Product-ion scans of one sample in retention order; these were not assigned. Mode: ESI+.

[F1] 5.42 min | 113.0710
55.0190 6
68.0504 27
69.0345 6
71.0614 10
79.0551 6
95.0612 100
96.0690 6
113.0715 58

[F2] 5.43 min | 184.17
102.0920 100
104.1077 68
128.1074 16
184.1700 15

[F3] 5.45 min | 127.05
55.0552 1
56.0505 1
69.0093 1
69.0345 3
70.0297 4
72.0454 3
81.0342 3
81.0456 3
82.0663 1
83.0613 7
84.0453 9
108.0561 3
109.0404 8
127.0507 100

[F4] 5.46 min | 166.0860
55.0305 1
121.0890 1
149.0236 2
149.0459 2
166.0868 100

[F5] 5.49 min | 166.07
103.8656 2
120.0813 3
121.1027 2
128.0464 2
149.0241 3
166.0730 100

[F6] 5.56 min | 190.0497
56.0505 3
69.0343 3
69.0709 3
130.0656 6
149.0239 31
162.0557 66
190.0505 100

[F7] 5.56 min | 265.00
223.9775 67
241.9880 100
256.0040 26

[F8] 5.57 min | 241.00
60.0455 25
93.1182 5
213.9932 100
223.9776 51
232.0047 58

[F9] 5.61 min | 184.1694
72.0454 14
102.0921 98
104.1078 16
128.1076 100
184.1703 17

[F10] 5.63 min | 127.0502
70.0297 5
72.0454 12
81.0343 4
84.0453 87
127.0507 100

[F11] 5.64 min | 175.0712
60.0454 5
84.0453 100
85.0296 7
98.9849 12
100.0402 14
114.0556 17
127.0508 19
132.0660 6
157.0612 11

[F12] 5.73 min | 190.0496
130.0657 3
145.0399 5
149.0241 18
162.0555 77
190.0503 100

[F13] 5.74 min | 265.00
223.9776 59
241.9883 100
256.0040 24

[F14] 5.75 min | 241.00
60.0454 15
82.9629 7
196.9659 10
213.9926 100
223.9775 51
225.9122 8
232.0040 87

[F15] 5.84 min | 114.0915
55.0189 9
68.0505 90
69.0344 9
69.0708 8
72.0818 4
79.0551 9
95.0613 25
96.0452 4
96.0816 7
114.0920 100

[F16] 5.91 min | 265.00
223.9776 56
241.9881 100
256.0042 26

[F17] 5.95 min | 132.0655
55.0190 6
57.0346 7
58.0662 5
60.0455 100
68.0506 5
69.0346 4
72.0454 8
73.0294 19
85.0292 8
86.0609 5
114.0557 6
132.0661 23

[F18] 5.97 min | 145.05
53.0396 5
55.0189 10
57.0345 5
61.0295 19
69.0346 39
81.0344 16
84.0818 8
85.0293 100
97.0291 25
99.0447 8
100.0765 4
109.0292 5
121.9670 22
127.0393 5

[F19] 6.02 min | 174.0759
57.0346 8
61.0294 6
69.0346 5
84.0453 100
85.0294 20
91.0399 7
96.0451 8
97.0293 4
98.9850 7
109.0767 5
114.0558 5
115.0395 7
174.0768 32

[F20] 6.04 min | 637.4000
134.0604 74
151.0633 8
152.0709 100

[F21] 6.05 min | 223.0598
69.0345 51
97.0292 100
125.0241 4
127.0398 17
134.0609 5

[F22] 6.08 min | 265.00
223.9774 56
241.9881 100
256.0041 33

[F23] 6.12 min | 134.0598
55.0190 9
57.0346 14
69.0346 10
71.0137 4
73.0294 15
79.0552 18
85.0293 5
91.0551 30
93.0707 12
105.0706 5
106.0659 41
107.0862 5
116.0501 12
134.0606 100

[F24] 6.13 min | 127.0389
53.0397 25
55.0190 9
69.0345 80
71.0502 22
81.0345 100
83.0137 10
83.0612 9
85.0293 12
97.0293 63
99.0449 28
109.0291 46
127.0397 49

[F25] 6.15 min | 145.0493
55.0189 9
57.0345 7
60.0818 5
61.0295 18
69.0345 40
71.0502 5
81.0344 14
85.0293 100
87.0449 64
97.0291 38
99.0449 8
109.0291 11
121.9667 16
127.0396 7

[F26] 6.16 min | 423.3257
81.0708 15
83.0502 12
95.0861 44
107.0863 26
109.1020 30
119.0861 31
147.1175 38
175.1486 25
185.1331 32
187.1495 13
199.1490 26
203.1443 25
205.1594 24
423.3260 100

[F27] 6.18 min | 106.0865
58.0662 100
88.0766 10
89.0843 10
106.0870 83

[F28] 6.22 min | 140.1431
58.0662 100
140.1438 14

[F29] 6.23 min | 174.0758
57.0345 9
61.0295 9
84.0453 100
85.0293 20
91.0398 8
115.0396 9
174.0765 34

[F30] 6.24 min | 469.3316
95.0863 35
107.0865 30
119.0861 24
121.1019 25
147.1171 25
159.1174 25
175.1487 25
187.1490 49
203.1440 27
205.1596 84
213.1278 34
223.1696 71
231.1387 47
469.3326 100

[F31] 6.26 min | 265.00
223.9775 50
241.9880 100
256.0036 24

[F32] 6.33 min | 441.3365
95.0863 78
107.0862 42
119.0862 53
133.1017 36
145.1016 34
173.1329 44
175.1490 50
187.1482 50
199.1483 69
203.1435 100
205.1591 69
223.1697 40
423.3256 40
441.3389 75

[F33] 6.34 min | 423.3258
81.0708 12
95.0864 33
107.0862 22
109.1016 19
119.0861 25
121.1016 26
147.1171 27
173.1328 23
175.1488 26
185.1335 11
199.1485 26
203.1429 21
205.1590 29
423.3262 100

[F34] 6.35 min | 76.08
58.0662 100
59.0740 79
76.0766 39

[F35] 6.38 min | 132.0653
55.0189 4
57.0346 6
58.0661 4
60.0454 100
68.0505 7
69.0345 4
72.0453 8
73.0293 18
85.0294 5
86.0608 5
114.0555 8
132.0661 23

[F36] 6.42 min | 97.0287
53.0033 5
69.0345 19
70.0661 1
71.0137 1
97.0292 100

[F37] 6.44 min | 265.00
223.9772 46
241.9880 100
256.0034 24

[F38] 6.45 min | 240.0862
60.0455 24
69.0345 47
73.0293 10
91.0551 18
97.0291 33
104.0349 100
107.0499 64
119.0497 39
127.0396 12
137.0601 22
147.0443 22
151.0634 16
213.9934 16
232.0040 11

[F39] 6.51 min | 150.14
85.0848 10
86.0910 5
118.1171 100
121.0288 6

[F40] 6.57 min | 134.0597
53.0397 2
55.0189 6
57.0345 8
59.0503 2
60.0454 2
73.0294 13
79.0552 17
85.0291 2
91.0550 30
93.0706 9
106.0658 41
107.0861 7
116.0499 13
134.0605 100

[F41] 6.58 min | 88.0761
60.0818 2
70.0661 30
72.0452 1
88.0765 100

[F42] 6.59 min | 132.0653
55.0189 7
57.0345 8
58.0661 5
60.0454 100
68.0504 6
69.0345 6
72.0454 9
73.0294 21
84.0452 4
85.0292 9
86.0609 6
114.0557 8
132.0660 25

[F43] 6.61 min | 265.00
223.9776 60
241.9880 100
256.0036 31

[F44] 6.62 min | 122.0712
68.0504 6
81.0457 12
81.0708 15
82.0536 4
95.0612 100
122.0718 89

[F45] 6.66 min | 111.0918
55.0552 7
56.0505 1
69.0456 1
69.0709 15
70.0660 18
82.0534 14
83.0612 20
95.0246 2
111.0923 100

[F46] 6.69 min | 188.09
84.0452 73
88.0225 38
124.0759 5
128.1075 15
142.0869 14
170.0817 100
188.0922 13

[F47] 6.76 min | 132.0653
58.0661 5
60.0454 100
61.0406 14
72.0454 9
73.0294 17
86.0610 6
114.0554 7
132.0660 22

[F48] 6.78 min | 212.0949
72.0821 2
82.0536 21
90.0922 12
212.0960 100

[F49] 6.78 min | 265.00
223.9776 36
241.9881 100
256.0034 30

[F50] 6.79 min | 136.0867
69.0456 4
82.0534 5
95.0612 100
109.0768 5
136.0873 30

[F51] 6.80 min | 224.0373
69.0709 9
120.0450 100
140.8203 7
178.0328 43
224.0380 79

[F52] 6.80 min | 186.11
82.0660 9
88.0224 36
128.0712 100
186.1134 13

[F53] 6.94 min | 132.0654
60.0455 100
72.0455 7
73.0294 16
114.0556 8
132.0661 22

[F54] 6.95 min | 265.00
223.9773 36
241.9882 100
256.0036 27

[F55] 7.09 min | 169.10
69.9895 6
109.0767 12
151.0621 7
154.1431 5
154.9235 5
169.0975 100

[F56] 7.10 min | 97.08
56.0505 10
69.0343 2
70.0662 2
97.0768 100

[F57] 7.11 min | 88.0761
70.0661 29
72.0454 6
88.0765 100

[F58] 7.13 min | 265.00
223.9774 30
241.9879 100
256.0039 20
265.0040 71

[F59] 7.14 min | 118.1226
58.0662 9
59.0740 7
72.0817 19
74.0974 7
91.0549 2
100.1128 41
101.1161 2
118.1233 100

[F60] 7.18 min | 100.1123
55.0553 42
59.0615 15
83.0864 100
100.1128 24

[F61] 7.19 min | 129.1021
59.0615 2
70.0661 26
71.0500 7
71.0695 2
72.0817 2
83.0611 2
84.0455 2
84.0818 13
88.0764 7
97.0769 3
98.0720 11
111.0926 11
112.0761 11
129.1028 100

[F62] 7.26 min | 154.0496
59.0741 3
95.0498 16
95.0611 10
136.0529 3
154.0508 100

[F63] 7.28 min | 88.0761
56.0506 5
70.0661 30
71.0613 5
72.0454 3
72.0817 5
88.0766 100

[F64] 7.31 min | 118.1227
58.0662 21
59.0740 18
72.0818 18
74.0974 7
100.1128 41
101.0606 2
118.1233 100

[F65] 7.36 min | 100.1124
55.0554 48
59.0615 30
82.0659 5
83.0865 100
100.1129 25

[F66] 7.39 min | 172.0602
72.0453 18
82.0296 20
82.0660 17
84.0452 17
89.0718 20
98.0606 12
100.0400 20
100.0763 8
110.0609 8
126.0554 100
128.0347 56
144.0659 10
154.0503 29
172.0609 59

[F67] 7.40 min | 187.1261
83.0864 14
88.0224 100
104.9931 16
187.1269 28

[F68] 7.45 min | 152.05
58.0662 41
59.0741 35
99.0790 5
106.0882 6
152.0474 100

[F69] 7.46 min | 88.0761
70.0661 28
72.0452 4
72.0817 15
88.0765 100

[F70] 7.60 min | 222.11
58.0662 65
98.9755 4
116.9863 4
119.0499 38
135.0438 4
135.8450 4
178.1233 50
222.1131 100

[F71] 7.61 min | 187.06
83.0863 15
88.0224 89
104.9930 13
169.0971 4
187.0580 100

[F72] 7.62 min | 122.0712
81.0456 12
95.0612 100
122.0719 91

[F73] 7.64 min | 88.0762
70.0662 32
72.0453 4
72.0818 19
88.0766 100

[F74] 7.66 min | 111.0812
55.0554 2
57.0531 16
69.0709 15
95.0612 13
111.0817 100

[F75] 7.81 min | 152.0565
58.0662 20
59.0740 21
152.0574 100

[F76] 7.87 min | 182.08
98.9761 32
116.9865 22
120.1586 5
154.8116 5
182.0819 100

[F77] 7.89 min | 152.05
50.9306 4
58.0662 36
59.0740 54
89.0605 6
152.0470 100

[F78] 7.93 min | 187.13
83.0864 15
88.0223 100
104.9928 7
144.1389 6
187.1265 52

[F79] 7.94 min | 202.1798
55.9922 3
62.0611 25
102.0921 41
202.1808 100

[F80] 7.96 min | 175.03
98.9849 9
128.1010 11
129.0220 13
129.1051 100
157.0168 34
175.0274 35

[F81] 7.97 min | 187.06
83.0862 4
88.0223 51
104.9930 2
187.0580 100

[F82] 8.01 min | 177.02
88.0224 7
129.1050 100
131.0191 6
149.0236 7
159.0141 14

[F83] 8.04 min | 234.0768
70.0920 6
112.0739 37
113.9018 7
120.9708 7
131.8452 8
144.9934 100
234.0778 39

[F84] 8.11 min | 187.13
83.0864 18
88.0224 100
187.1269 35

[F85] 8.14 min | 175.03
98.9848 21
128.1014 5
129.0218 36
129.1050 100
156.0660 14
157.0169 75
175.0273 82

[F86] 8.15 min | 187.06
83.0863 6
88.0224 100
104.9935 5
187.0581 28

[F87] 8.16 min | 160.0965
70.0661 37
72.0453 5
81.9715 4
114.0559 6
114.0920 57
118.9679 8
142.0759 4
142.0872 5
143.0277 4
160.0973 100

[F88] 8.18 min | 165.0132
62.9827 62
101.0092 7
119.0195 42
124.0242 8
142.0353 100
160.0458 9
165.0141 49

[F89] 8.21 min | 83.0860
53.0032 4
55.0553 100
83.0864 11

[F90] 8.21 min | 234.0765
100.9898 5
112.0740 50
128.8262 6
144.9934 100
234.0772 51

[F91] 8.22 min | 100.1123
55.0553 45
59.0614 17
83.0864 100
100.1128 25

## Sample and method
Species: Bradyrhizobium
MS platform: Q Exactive
Preparation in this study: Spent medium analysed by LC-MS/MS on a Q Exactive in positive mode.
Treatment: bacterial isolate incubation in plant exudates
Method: Q Exactive, positive mode, LC-MS/MS
Material: spent medium
Strain: URHA0013
Title: Avena isolates exudates uptake
Tags: Avena, isolates, exudates, uptake
